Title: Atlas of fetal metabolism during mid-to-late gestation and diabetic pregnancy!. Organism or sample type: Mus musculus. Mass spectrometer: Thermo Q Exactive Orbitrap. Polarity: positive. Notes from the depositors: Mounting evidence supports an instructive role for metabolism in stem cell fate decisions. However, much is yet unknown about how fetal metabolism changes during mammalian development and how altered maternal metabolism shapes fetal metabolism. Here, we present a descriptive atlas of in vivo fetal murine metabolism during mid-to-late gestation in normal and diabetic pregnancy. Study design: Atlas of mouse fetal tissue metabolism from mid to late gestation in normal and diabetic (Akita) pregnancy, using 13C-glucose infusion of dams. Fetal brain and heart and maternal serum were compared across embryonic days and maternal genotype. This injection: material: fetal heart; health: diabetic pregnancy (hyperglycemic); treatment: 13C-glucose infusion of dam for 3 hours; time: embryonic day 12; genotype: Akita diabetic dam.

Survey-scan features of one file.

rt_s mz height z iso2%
658 628.0678 1.1e4 - -
658 167.1069 5.9e3 - -
658 91.0544 5.5e3 - -
661 133.0564 1.5e4 - -
661 347.0238 1.3e4 - -
661 300.9839 1.3e4 - -
661 133.1025 1.1e4 - -
661 70.0660 6.3e3 - -
664 115.0871 1.7e5 1 -
664 341.0035 5.7e4 1 13
664 155.0793 4.9e4 - -
664 362.9854 2.8e4 1 -
664 322.9928 2.6e4 - -
664 240.9251 2.3e4 - -
664 344.1851 2.1e4 - -
664 344.0136 1.7e4 - -
664 134.0946 1.5e4 - -
664 300.8916 1.2e4 - -
664 177.0613 1.1e4 - -
664 410.0316 8.0e3 - -
664 243.1580 7.7e3 - -
664 326.0029 7.7e3 - -
664 384.9676 7.6e3 - -
664 369.0059 7.5e3 - -
664 365.9953 7.5e3 - -
664 177.0866 7.3e3 - -
664 275.0375 7.1e3 - -
664 204.0076 6.9e3 - -
664 195.0595 6.4e3 - -
668 483.9923 1.1e5 1 -
668 505.9585 2.1e4 - -
668 158.9223 1.9e4 - -
668 262.9072 1.7e4 - -
668 163.1080 1.7e4 - -
668 505.9748 1.6e4 - -
668 522.9882 1.2e4 - -
668 297.9167 1.2e4 - -
668 316.9614 9.4e3 - -
668 177.9577 8.3e3 - -
668 603.9365 7.8e3 - -
